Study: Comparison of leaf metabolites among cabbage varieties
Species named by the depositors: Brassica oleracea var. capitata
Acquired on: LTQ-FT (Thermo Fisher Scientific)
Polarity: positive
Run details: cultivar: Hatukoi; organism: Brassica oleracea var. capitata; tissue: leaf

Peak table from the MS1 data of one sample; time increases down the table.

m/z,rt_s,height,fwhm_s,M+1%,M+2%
142.097,1486,1.2e4,25,-,-
269.810,1486,1.1e4,70,-,-
539.608,1488,1.1e4,27,-,-
626.279,1490,8.0e3,23,-,-
224.185,1492,1.8e4,16,-,-
378.040,1495,4.4e4,19,-,-
198.185,1495,1.2e4,34,-,-
811.440,1495,1.0e4,100,-,-
1140.654,1501,1.7e4,22,-,-
199.029,1501,1.3e4,32,-,-
1104.705,1501,1.2e4,84,-,-
540.593,1501,9.9e3,36,-,-
539.637,1501,9.4e3,8,-,-
223.453,1501,8.9e3,34,-,-
223.456,1504,8.4e3,23,-,-
224.185,1509,1.7e4,33,-,-
978.262,1511,2.7e4,10,58,-
142.097,1511,1.2e4,24,-,-
381.035,1513,3.3e4,49,-,-
308.000,1513,1.2e4,18,-,-
391.283,1515,1.3e4,22,-,-
1132.742,1520,1.2e4,9,-,-
818.396,1520,8.6e3,17,-,-
379.044,1524,8.0e3,36,-,-
539.617,1526,1.2e4,33,-,-
249.206,1528,1.6e4,29,-,-
702.506,1528,7.6e3,15,-,-
948.314,1532,5.8e4,9,57,-
810.955,1532,9.4e3,66,-,-
737.228,1535,4.7e4,18,48,-
249.206,1535,1.7e4,13,-,-
199.029,1535,1.1e4,22,-,-
308.000,1537,1.6e4,40,-,-
459.306,1539,3.8e4,8,-,-
381.035,1539,2.7e4,15,-,-
978.323,1543,1.4e4,16,-,-
551.351,1545,2.6e4,13,-,-
309.997,1545,1.5e4,45,-,-
199.029,1548,1.0e4,21,-,-
819.414,1548,8.5e3,29,-,-
470.356,1550,2.3e4,19,-,-
269.809,1552,1.2e4,25,-,-
1104.704,1552,8.8e3,12,-,-
707.217,1554,1.4e4,17,-,-
241.074,1554,9.2e3,17,-,-
1119.659,1556,9.2e3,27,-,-
324.207,1556,9.1e3,67,-,-
810.874,1558,4.0e4,1162,-,-
610.274,1558,1.9e4,33,-,-
539.623,1558,1.5e4,27,-,-
269.811,1558,1.1e4,60,-,-
469.348,1558,1.0e4,25,-,-
470.357,1560,2.7e4,78,-,-
1495.831,1560,1.9e4,177,-,-
308.000,1562,1.7e4,33,-,-
359.745,1562,1.2e4,17,-,-
382.029,1564,2.4e4,115,-,-
539.606,1564,1.3e4,29,-,-
198.185,1566,1.2e4,42,-,-
541.281,1568,2.3e4,110,-,-
340.211,1568,1.9e4,8,-,-
686.483,1570,9.8e3,22,-,-
540.927,1570,9.7e3,16,-,-
223.454,1570,8.7e3,24,-,-
834.407,1572,9.0e3,11,-,-
391.284,1575,9.7e3,15,-,-
833.518,1575,8.6e3,21,-,-
266.232,1579,4.6e4,33,-,-
382.029,1581,2.3e4,18,-,-
249.206,1581,1.7e4,42,-,-
539.613,1581,1.4e4,16,-,-
540.593,1581,1.2e4,38,-,-
309.997,1581,1.0e4,15,-,-
539.626,1583,1.5e4,61,-,-
224.185,1585,3.4e4,18,-,-
818.914,1585,2.0e4,60,-,-
640.286,1585,1.3e4,13,-,-
1102.621,1585,9.6e3,161,-,-
249.206,1590,1.3e4,13,-,-
207.159,1592,1.4e4,23,-,-
545.943,1592,1.3e4,32,-,-
611.264,1592,9.0e3,28,-,-
309.997,1594,1.4e4,10,-,-
359.749,1594,1.2e4,116,-,-
711.495,1594,9.8e3,24,-,-
1126.685,1594,8.4e3,22,-,-
495.114,1597,1.7e4,20,-,-
376.042,1599,5.1e4,36,-,-
978.324,1599,3.0e4,9,-,-
1102.770,1599,7.8e3,27,-,-
382.029,1601,2.8e4,20,-,-
551.351,1604,2.6e4,21,-,-
380.037,1604,1.7e4,23,-,-
469.353,1606,5.9e4,39,-,-
612.289,1606,8.7e3,85,-,-
269.812,1609,1.2e4,32,-,-
1120.646,1609,8.6e3,51,-,-
818.412,1611,2.4e4,412,-,-
239.212,1611,9.7e3,29,-,-
381.035,1613,3.6e4,38,-,-
359.751,1613,1.3e4,63,-,-
811.877,1613,7.6e3,136,-,-
235.173,1615,9.0e3,53,-,-
382.029,1617,2.4e4,14,-,-
224.185,1617,2.3e4,31,-,-
707.217,1617,1.8e4,8,-,-
199.029,1617,1.3e4,8,-,-
249.206,1619,1.9e4,32,-,-
1118.765,1619,1.1e4,38,58,-
199.029,1624,9.9e3,27,-,-
266.232,1626,4.3e4,101,-,-
380.039,1626,1.7e4,34,-,-
626.278,1626,1.1e4,58,-,-
539.632,1628,1.2e4,11,-,-
142.097,1628,9.7e3,31,-,-
609.233,1628,9.5e3,16,-,-
811.902,1630,1.3e4,39,-,-
819.414,1630,1.2e4,29,-,-
215.850,1630,8.8e3,19,-,-
539.621,1633,1.2e4,22,-,-
469.339,1633,9.1e3,91,-,-
812.418,1635,1.2e4,93,-,-
1133.740,1635,1.2e4,65,-,-
687.495,1635,9.3e3,16,-,-
1121.731,1638,1.2e4,31,-,-
1147.755,1640,1.5e4,15,-,-
381.035,1644,3.0e4,18,-,-
308.000,1644,1.6e4,17,-,-
379.029,1644,1.2e4,44,-,-
610.274,1646,1.9e4,10,-,-
380.037,1646,1.8e4,26,-,-
405.196,1646,1.3e4,25,-,-
269.813,1646,1.2e4,44,-,-
359.749,1648,1.2e4,75,-,-
539.613,1648,1.2e4,29,-,-
377.047,1648,8.9e3,36,-,-
610.296,1650,1.5e4,9,-,-
249.206,1653,1.5e4,15,-,-
539.631,1653,1.3e4,32,-,-
686.483,1653,1.2e4,22,-,-
382.029,1655,2.5e4,44,-,-
379.043,1657,9.5e3,51,-,-
551.351,1659,2.6e4,27,-,-
239.212,1659,9.1e3,27,-,-
381.035,1663,3.0e4,32,-,-
308.000,1663,1.5e4,11,-,-
657.265,1663,8.6e3,18,-,-
1101.735,1663,8.0e3,15,-,-
540.621,1665,9.4e3,32,-,-
818.369,1665,7.9e3,46,-,-
249.206,1668,1.6e4,19,-,-
540.604,1668,1.5e4,36,-,-
711.496,1670,9.7e3,23,-,-
1104.704,1670,8.5e3,25,-,-
610.273,1671,1.9e4,23,-,-
811.440,1673,1.1e4,27,-,-
552.354,1673,8.2e3,18,-,-
224.185,1675,1.6e4,27,-,-
199.029,1680,1.5e4,38,-,-
1102.621,1680,9.7e3,160,-,-
359.753,1682,1.4e4,29,-,-
359.744,1682,1.3e4,48,-,-
810.398,1684,5.7e4,829,-,-
381.035,1686,2.4e4,11,-,-
198.185,1686,1.1e4,11,-,-
811.876,1686,8.7e3,69,-,-
266.232,1688,4.3e4,25,-,-
539.621,1688,1.4e4,46,-,-
1132.737,1688,1.2e4,136,-,-
1124.600,1688,8.7e3,112,-,-
380.037,1690,1.7e4,17,-,-
378.039,1692,5.1e4,186,-,-
834.407,1695,1.4e4,17,-,-
309.997,1695,1.2e4,16,-,-
308.000,1697,1.8e4,33,-,-
224.185,1697,1.8e4,26,-,-
610.296,1697,1.1e4,14,-,-
142.097,1697,1.0e4,20,-,-
377.046,1697,9.0e3,31,-,-
391.284,1697,7.8e3,23,-,-
381.035,1698,3.1e4,11,-,-
198.185,1698,8.8e3,9,-,-
540.928,1702,1.2e4,69,-,-
324.207,1702,1.1e4,14,-,-
469.361,1702,7.7e3,18,-,-
541.281,1704,2.2e4,73,-,-
539.625,1704,1.6e4,41,-,-
812.420,1704,1.1e4,23,-,-
379.043,1704,1.1e4,54,-,-
608.267,1704,9.1e3,16,-,-
382.029,1706,2.7e4,54,-,-
359.753,1706,1.2e4,33,-,-
267.236,1709,8.6e3,25,-,-
381.035,1711,3.6e4,18,-,-
376.020,1711,9.9e3,102,-,-
215.850,1713,8.3e3,15,-,-
142.097,1715,9.3e3,21,-,-
819.415,1715,8.7e3,19,-,-
266.232,1717,4.5e4,87,-,-
1104.705,1717,9.4e3,66,-,-
249.206,1719,1.7e4,25,-,-
224.185,1719,1.5e4,25,-,-
1123.718,1719,8.2e3,58,-,-
382.029,1724,2.9e4,9,-,-
199.029,1724,1.2e4,47,-,-
359.744,1724,1.1e4,25,-,-
610.260,1726,2.7e4,1185,-,-
608.268,1726,8.8e3,15,-,-
1126.686,1726,7.6e3,45,-,-
249.206,1728,1.8e4,12,-,-
309.997,1728,1.4e4,40,-,-
241.074,1728,1.4e4,23,-,-
215.849,1728,1.1e4,19,-,-
551.351,1729,2.8e4,45,-,-
610.296,1729,1.6e4,31,-,-
380.039,1729,1.5e4,16,-,-
269.810,1731,1.2e4,38,-,-
381.035,1733,3.5e4,25,-,-
224.185,1733,1.8e4,31,-,-
540.604,1733,1.5e4,34,-,-
359.747,1733,1.3e4,39,-,-
207.159,1733,9.2e3,20,-,-
236.186,1733,8.5e3,14,-,-
266.233,1738,3.4e4,9,-,-
818.898,1738,8.9e3,18,-,-
693.448,1738,7.7e3,27,-,-
382.029,1740,2.7e4,36,-,-
308.000,1740,1.4e4,11,-,-
1101.736,1740,1.1e4,14,-,-
199.029,1744,1.1e4,16,-,-
810.954,1744,9.6e3,41,-,-
249.206,1746,1.7e4,19,-,-
579.270,1746,8.1e3,34,-,-
381.035,1748,4.0e4,11,-,-
610.274,1748,2.1e4,38,-,-
1495.835,1750,1.5e4,118,-,-
142.097,1750,1.4e4,23,-,-
198.185,1750,1.3e4,55,-,-
834.908,1750,9.9e3,43,-,-
324.207,1750,8.5e3,23,-,-
308.000,1752,1.5e4,12,-,-
267.236,1752,1.4e4,12,-,-
359.752,1752,1.1e4,20,-,-
378.039,1758,5.4e4,101,-,-
224.185,1762,1.8e4,38,-,-
608.266,1762,8.4e3,27,-,-
381.035,1764,3.3e4,16,-,-
1133.741,1764,1.1e4,38,-,-
142.097,1767,1.3e4,16,-,-
1119.658,1767,1.0e4,36,-,-
626.278,1771,9.7e3,40,-,-
1147.754,1771,8.9e3,29,-,-
376.042,1773,5.1e4,178,16,-
539.617,1773,1.3e4,36,-,-
811.901,1773,1.2e4,29,-,-
381.035,1775,3.4e4,31,-,-
241.074,1775,1.5e4,66,-,-
818.898,1775,7.9e3,21,-,-
379.044,1777,9.4e3,41,-,-
308.000,1780,1.7e4,29,-,-
1118.764,1780,1.2e4,61,-,-
657.264,1780,1.1e4,25,-,-
469.347,1780,9.0e3,23,-,-
609.269,1782,5.5e4,812,-,-
198.185,1782,1.3e4,49,-,-
142.097,1782,1.3e4,25,-,-
625.275,1784,2.7e4,363,-,-
359.753,1784,1.2e4,34,-,-
843.454,1784,1.2e4,35,-,-
359.748,1784,1.2e4,40,-,-
269.813,1784,1.1e4,52,-,-
382.029,1785,2.4e4,25,-,-
1146.753,1785,1.2e4,60,-,-
1124.604,1785,9.7e3,56,-,-
812.420,1787,1.5e4,60,-,-
199.029,1787,1.4e4,32,-,-
539.616,1789,1.7e4,41,-,-
1104.704,1791,1.4e4,32,-,-
540.604,1791,1.3e4,12,-,-
269.812,1791,1.2e4,133,-,-
819.414,1791,1.1e4,38,-,-
1126.686,1791,9.6e3,16,-,-
1101.735,1794,1.0e4,19,-,-
249.206,1796,1.9e4,29,-,-
224.185,1796,1.6e4,22,-,-
380.037,1796,1.6e4,12,-,-
308.000,1796,1.5e4,14,-,-
469.339,1796,8.3e3,66,-,-
539.625,1798,1.1e4,14,-,-
540.939,1800,1.6e4,10,-,-
359.742,1800,1.1e4,18,-,-
324.207,1800,8.2e3,20,-,-
223.458,1800,7.7e3,11,-,-
377.046,1801,1.1e4,45,-,-
1123.717,1801,8.1e3,16,-,-
309.997,1803,1.5e4,11,-,-
269.810,1803,1.2e4,49,-,-
236.176,1803,8.2e3,16,-,-
308.000,1805,1.5e4,18,-,-
142.097,1805,9.5e3,31,-,-
843.454,1808,9.0e3,9,-,-
629.260,1810,2.6e4,9,-,-
811.902,1810,9.8e3,13,-,-
359.747,1812,1.0e4,25,-,-
376.043,1820,4.9e4,24,12,-
545.943,1820,1.2e4,29,-,-
380.038,1823,1.7e4,23,-,-
142.097,1823,1.1e4,23,-,-
626.278,1823,9.4e3,26,-,-
249.206,1825,2.1e4,22,-,-
308.000,1825,1.9e4,25,-,-
224.185,1825,1.3e4,31,-,-
241.074,1825,1.1e4,14,-,-
541.281,1827,2.9e4,97,-,-
309.997,1827,2.0e4,41,-,-
1120.657,1827,8.6e3,23,-,-
469.353,1828,5.5e4,29,-,-
541.615,1828,1.1e4,22,-,-
811.903,1830,1.3e4,14,-,-
640.285,1834,1.1e4,31,-,-
382.029,1837,2.6e4,53,-,-
359.749,1837,1.4e4,50,-,-
207.159,1837,8.8e3,29,-,-
541.281,1839,2.4e4,21,-,-
1101.736,1839,8.6e3,13,-,-
224.185,1841,1.5e4,13,-,-
707.464,1841,1.1e4,13,-,-
266.232,1843,4.6e4,48,-,-
249.206,1843,1.6e4,30,-,-
381.035,1845,3.6e4,75,-,-
1495.819,1845,1.5e4,166,-,-
142.097,1845,1.3e4,25,-,-
540.621,1845,8.7e3,24,-,-
359.744,1847,1.2e4,22,-,-
379.043,1849,1.2e4,31,-,-
540.938,1849,1.1e4,13,-,-
267.236,1849,8.3e3,23,-,-
810.372,1852,4.7e4,1164,-,-
610.274,1852,1.9e4,79,-,-
608.267,1852,1.4e4,15,-,-
224.185,1856,1.6e4,26,-,-
539.615,1856,1.4e4,35,-,-
215.850,1856,1.0e4,13,-,-
545.944,1856,9.6e3,28,-,-
818.395,1858,9.5e3,17,-,-
244.190,1860,1.8e4,11,-,-
241.074,1862,1.1e4,15,-,-
726.346,1864,8.0e3,23,-,-
640.286,1866,9.4e3,21,-,-
540.603,1868,1.2e4,21,-,-
835.535,1868,9.9e3,14,-,-
380.037,1870,1.8e4,32,-,-
249.206,1870,1.8e4,10,-,-
315.093,1870,1.2e4,89,-,-
215.849,1870,1.0e4,14,-,-
469.353,1872,5.8e4,23,-,-
224.185,1872,1.7e4,29,-,-
198.185,1872,1.2e4,60,-,-
1119.769,1872,8.2e3,31,-,-
269.811,1874,1.5e4,67,-,-
843.454,1874,9.8e3,109,-,-
626.279,1874,9.1e3,17,-,-
540.927,1874,8.3e3,127,-,-
308.000,1876,1.7e4,16,-,-
1102.620,1876,1.0e4,49,-,-
811.877,1876,8.3e3,120,-,-
811.441,1876,8.2e3,32,-,-
551.351,1878,3.2e4,30,-,-
382.029,1878,2.7e4,26,-,-
142.097,1878,1.1e4,23,-,-
266.232,1884,4.2e4,12,-,-
249.206,1888,2.3e4,14,-,-
235.184,1888,1.4e4,6,-,-
812.417,1888,1.1e4,78,-,-
378.017,1888,8.2e3,31,-,-
382.029,1890,2.5e4,15,-,-
610.296,1892,1.5e4,17,-,-
405.196,1892,1.2e4,23,-,-
469.339,1892,9.0e3,148,-,-
834.522,1892,8.1e3,42,-,-
235.174,1894,8.4e3,25,-,-
381.035,1896,3.4e4,27,-,-
810.437,1896,1.9e4,114,-,-
704.522,1896,1.0e4,65,-,-
359.750,1898,1.4e4,32,-,-
1146.753,1898,1.1e4,29,-,-
810.454,1898,1.1e4,44,-,-
249.206,1899,1.8e4,19,-,-
198.185,1899,1.2e4,90,-,-
539.606,1899,1.1e4,32,-,-
695.464,1899,9.7e3,31,-,-
241.074,1901,1.2e4,38,-,-
223.465,1901,1.0e4,11,-,-
224.185,1903,1.5e4,8,-,-
223.469,1903,1.0e4,28,-,-
835.534,1903,8.9e3,30,-,-
359.754,1905,1.3e4,21,-,-
236.185,1905,1.1e4,9,-,-
382.029,1907,2.9e4,26,-,-
539.626,1907,1.4e4,36,-,-
